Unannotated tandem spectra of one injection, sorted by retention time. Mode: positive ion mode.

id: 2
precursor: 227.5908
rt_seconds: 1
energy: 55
moz: [164.298, 200.723, 100.618, 58.157, 188.729, 60.983, 93.170, 80.225, 52.317, 61.628, 66.703, 108.839, 71.026, 55.255]
int: [100, 100, 97, 97, 88, 82, 81, 79, 78, 78, 76, 74, 73, 72]

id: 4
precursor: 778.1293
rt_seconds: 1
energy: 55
moz: [381.752, 78.986, 206.018, 66.073]
int: [100, 83, 82, 77]

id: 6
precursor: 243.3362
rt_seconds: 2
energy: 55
moz: [171.987, 136.120, 102.072, 149.865]
int: [100, 97, 87, 87]

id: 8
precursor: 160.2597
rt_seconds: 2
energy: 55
moz: [139.559, 57.272, 51.797, 82.872, 72.452, 60.293, 62.189, 53.604]
int: [100, 85, 84, 84, 82, 81, 73, 68]

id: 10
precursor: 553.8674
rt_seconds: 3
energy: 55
moz: [369.370, 440.726, 270.179, 100.906, 190.848, 536.884, 229.796, 298.203, 61.030]
int: [100, 99, 98, 94, 94, 93, 92, 88, 83]

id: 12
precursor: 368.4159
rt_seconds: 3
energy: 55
moz: [170.092, 149.656, 158.722, 163.361, 80.575, 172.800, 62.861, 87.696, 142.729, 72.457]
int: [100, 98, 98, 94, 93, 91, 90, 90, 86, 78]

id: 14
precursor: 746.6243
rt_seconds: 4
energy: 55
moz: [547.094, 350.659, 248.024, 116.838, 130.909]
int: [100, 95, 93, 93, 89]

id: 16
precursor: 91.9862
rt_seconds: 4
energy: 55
moz: [50.646]
int: [100]

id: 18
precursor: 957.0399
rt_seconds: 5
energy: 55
moz: [70.128, 78.990, 221.750]
int: [100, 97, 94]

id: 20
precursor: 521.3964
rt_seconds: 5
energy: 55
moz: [451.281, 273.048, 177.863, 311.964, 116.983, 263.065, 113.154, 68.938, 76.936]
int: [100, 95, 94, 92, 78, 77, 71, 71, 69]

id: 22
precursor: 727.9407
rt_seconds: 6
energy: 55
moz: [415.077, 562.803, 62.975, 251.094, 110.027, 76.917, 86.964]
int: [100, 96, 84, 83, 81, 80, 77]

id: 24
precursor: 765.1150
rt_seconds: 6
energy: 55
moz: [675.714, 517.394, 360.385, 217.028, 67.904, 237.754, 102.045, 142.105, 77.081, 97.090]
int: [100, 87, 87, 85, 80, 77, 72, 69, 65, 64]

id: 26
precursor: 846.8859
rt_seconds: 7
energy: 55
moz: [672.097, 550.716, 647.396, 486.665, 571.007]
int: [100, 98, 90, 85, 82]

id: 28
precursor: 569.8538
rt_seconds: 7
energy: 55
moz: [554.417, 483.044, 111.902, 450.333, 174.105, 214.163, 449.465]
int: [100, 95, 93, 86, 85, 82, 80]

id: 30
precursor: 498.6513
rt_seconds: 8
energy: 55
moz: [328.606, 190.368, 55.534, 225.872, 111.936, 73.927]
int: [100, 96, 95, 88, 85, 82]

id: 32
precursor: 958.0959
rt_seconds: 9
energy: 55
moz: [704.055, 690.689, 445.434, 77.947]
int: [100, 98, 83, 73]

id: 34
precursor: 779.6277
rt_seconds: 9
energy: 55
moz: [586.265, 311.261, 159.805, 172.178]
int: [100, 71, 64, 62]

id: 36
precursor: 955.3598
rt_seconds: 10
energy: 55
moz: [147.286, 473.723, 287.921, 108.260, 188.440, 163.662, 92.419, 81.894]
int: [100, 97, 97, 82, 81, 80, 71, 67]

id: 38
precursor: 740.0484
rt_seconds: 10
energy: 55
moz: [731.767, 207.129, 151.987, 126.942, 165.047, 82.927]
int: [100, 99, 94, 89, 83, 69]

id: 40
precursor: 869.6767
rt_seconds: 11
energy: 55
moz: [831.040, 540.922, 302.792, 612.714]
int: [100, 90, 85, 83]

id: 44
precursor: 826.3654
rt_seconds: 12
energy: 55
moz: [435.011, 262.319, 152.976, 424.913, 231.146, 84.865]
int: [100, 100, 99, 89, 82, 71]

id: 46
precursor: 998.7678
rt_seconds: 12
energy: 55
moz: [284.114, 217.978, 834.498, 406.673, 427.331, 419.979]
int: [100, 98, 96, 92, 92, 87]

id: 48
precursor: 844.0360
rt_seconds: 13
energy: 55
moz: [739.442, 519.647, 466.490, 136.451, 148.288, 225.617]
int: [100, 89, 85, 84, 82, 78]

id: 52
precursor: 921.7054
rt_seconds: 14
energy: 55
moz: [453.683, 760.029, 538.240, 302.020, 215.851]
int: [100, 85, 83, 82, 81]

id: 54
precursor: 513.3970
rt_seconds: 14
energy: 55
moz: [260.937, 83.995, 321.236, 365.433]
int: [100, 98, 97, 83]

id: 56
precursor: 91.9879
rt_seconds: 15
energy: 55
moz: [85.335, 80.506, 77.445, 84.484]
int: [100, 99, 97, 92]

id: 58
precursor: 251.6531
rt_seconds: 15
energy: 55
moz: [168.295, 122.745, 76.051, 82.945, 62.858, 51.322, 59.043]
int: [100, 95, 93, 91, 87, 77, 74]

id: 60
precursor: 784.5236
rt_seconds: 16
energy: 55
moz: [96.829, 355.425, 89.182, 176.282, 192.527, 279.628, 238.423, 113.562, 341.374, 84.155, 58.671, 60.469]
int: [100, 95, 92, 92, 90, 89, 88, 79, 72, 71, 69, 67]

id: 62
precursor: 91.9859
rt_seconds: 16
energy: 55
moz: [85.942, 63.695, 56.317]
int: [100, 91, 84]

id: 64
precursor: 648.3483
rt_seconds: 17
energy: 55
moz: [446.857, 148.959, 255.930, 53.992, 76.954]
int: [100, 70, 66, 55, 55]

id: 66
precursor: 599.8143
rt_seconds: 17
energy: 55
moz: [344.166, 311.841, 69.057, 314.150, 187.220, 64.972]
int: [100, 94, 90, 86, 85, 77]

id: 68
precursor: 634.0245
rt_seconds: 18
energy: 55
moz: [290.850, 296.298, 489.139, 133.976, 120.070, 122.093]
int: [100, 91, 85, 83, 77, 76]

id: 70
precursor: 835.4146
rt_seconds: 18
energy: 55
moz: [94.886, 378.662, 219.894, 304.860, 92.122]
int: [100, 89, 82, 79, 72]

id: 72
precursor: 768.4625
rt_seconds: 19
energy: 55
moz: [179.215, 481.575, 160.936, 231.014, 271.269]
int: [100, 98, 94, 88, 83]

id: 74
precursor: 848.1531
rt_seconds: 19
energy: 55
moz: [418.773, 116.039, 817.536, 87.013, 584.817, 284.076]
int: [100, 98, 95, 85, 84, 76]

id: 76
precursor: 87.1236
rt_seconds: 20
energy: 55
moz: [81.328, 82.388, 83.500, 78.703, 62.932, 63.741, 61.528, 70.266, 58.358]
int: [100, 86, 84, 79, 71, 70, 70, 68, 65]

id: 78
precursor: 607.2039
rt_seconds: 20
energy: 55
moz: [323.983, 59.620, 75.042]
int: [100, 77, 74]

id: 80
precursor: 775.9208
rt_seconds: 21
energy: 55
moz: [335.943, 163.797, 435.393, 762.559, 238.846, 355.371, 374.789, 138.181, 106.971, 361.830, 358.750, 75.092]
int: [100, 97, 96, 92, 88, 88, 86, 85, 82, 80, 80, 71]

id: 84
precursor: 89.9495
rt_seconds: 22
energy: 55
moz: [57.819, 86.676, 64.326, 67.532]
int: [100, 99, 99, 83]

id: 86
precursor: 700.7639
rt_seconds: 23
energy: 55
moz: [83.005, 63.052, 138.886, 118.930, 103.960]
int: [100, 92, 88, 85, 84]

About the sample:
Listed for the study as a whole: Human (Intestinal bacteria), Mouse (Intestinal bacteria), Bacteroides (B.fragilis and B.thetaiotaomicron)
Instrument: Thermo Q-Exactive HF
Study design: Stable isotope-resolved metabolomics of polyamine biosynthesis by gut microbes. Fecal microbes from healthy humans and mice, and single Bacteroides strains, were incubated anaerobically with 13C-labelled inulin. Human and mouse microbiomes are compared.
Sample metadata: time: 24 h; treatment: 13C-labelled inulin tracer; material: culture medium supernatant; method: Fmoc-derivatization-LC-HRMS
Data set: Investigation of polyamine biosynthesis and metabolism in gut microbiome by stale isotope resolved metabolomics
